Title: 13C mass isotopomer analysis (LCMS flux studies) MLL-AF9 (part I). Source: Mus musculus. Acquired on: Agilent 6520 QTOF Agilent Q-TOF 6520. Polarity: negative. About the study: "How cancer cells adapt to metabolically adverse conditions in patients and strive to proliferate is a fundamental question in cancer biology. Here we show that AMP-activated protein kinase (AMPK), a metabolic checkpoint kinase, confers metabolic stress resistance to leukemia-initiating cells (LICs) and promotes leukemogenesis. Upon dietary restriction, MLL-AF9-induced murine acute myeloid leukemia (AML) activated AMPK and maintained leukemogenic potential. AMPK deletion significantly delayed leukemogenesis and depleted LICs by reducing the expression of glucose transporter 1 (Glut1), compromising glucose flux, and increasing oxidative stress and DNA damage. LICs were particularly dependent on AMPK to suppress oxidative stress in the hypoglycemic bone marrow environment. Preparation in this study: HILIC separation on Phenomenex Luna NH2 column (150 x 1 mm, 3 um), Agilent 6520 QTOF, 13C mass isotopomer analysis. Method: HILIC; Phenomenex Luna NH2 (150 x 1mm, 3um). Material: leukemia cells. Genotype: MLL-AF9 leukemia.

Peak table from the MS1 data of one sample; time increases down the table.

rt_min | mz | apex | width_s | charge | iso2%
5.88 | 871.554 | 2.3e3 | 154 | - | -
5.88 | 825.492 | 1.6e3 | 11 | - | -
5.88 | 596.471 | 1.5e3 | 56 | - | -
5.88 | 407.161 | 1.5e3 | 9 | - | -
5.88 | 390.827 | 1.4e3 | 37 | - | -
5.89 | 847.652 | 1.4e3 | 17 | - | -
5.91 | 659.571 | 2.9e3 | 140 | - | -
5.91 | 131.066 | 1.3e3 | 13 | - | -
5.93 | 558.464 | 4.4e3 | 47 | - | -
5.93 | 579.079 | 1.3e3 | 26 | - | -
5.94 | 445.130 | 1.9e3 | 77 | - | -
5.98 | 712.491 | 3.1e3 | 97 | - | -
5.98 | 666.605 | 1.9e3 | 85 | - | -
5.98 | 867.563 | 1.5e3 | 17 | - | -
5.98 | 744.522 | 1.4e3 | 16 | 1 | -
5.98 | 771.521 | 1.4e3 | 72 | - | -
5.98 | 866.578 | 1.4e3 | 13 | - | -
5.99 | 407.154 | 1.9e3 | 5 | - | -
5.99 | 846.617 | 1.3e3 | 28 | - | -
6.01 | 841.575 | 3.3e3 | 58 | - | -
6.01 | 677.547 | 1.7e3 | 78 | 1 | -
6.01 | 997.015 | 1.4e3 | 71 | - | -
6.03 | 661.575 | 1.5e3 | 12 | - | -
6.04 | 560.463 | 1.8e3 | 50 | 1 | -
6.04 | 515.278 | 1.3e3 | 60 | - | -
6.04 | 199.168 | 1.2e3 | 139 | - | -
6.06 | 718.529 | 1.7e3 | 14 | - | -
6.08 | 466.169 | 2.9e3 | 36 | - | -
6.09 | 826.487 | 3.0e3 | 31 | - | -
6.09 | 559.466 | 1.7e3 | 32 | - | -
6.09 | 227.199 | 1.4e3 | 81 | - | -
6.09 | 517.148 | 1.4e3 | 155 | - | -
6.11 | 824.478 | 3.8e3 | 60 | - | -
6.11 | 172.098 | 1.4e3 | 12 | - | -
6.13 | 770.520 | 4.6e3 | 59 | - | -
6.13 | 187.104 | 1.3e3 | 18 | - | -
6.14 | 321.074 | 2.8e3 | 107 | - | -
6.14 | 886.560 | 1.7e3 | 10 | - | -
6.18 | 345.099 | 1.8e3 | 27 | - | -
6.18 | 467.162 | 1.4e3 | 19 | - | -
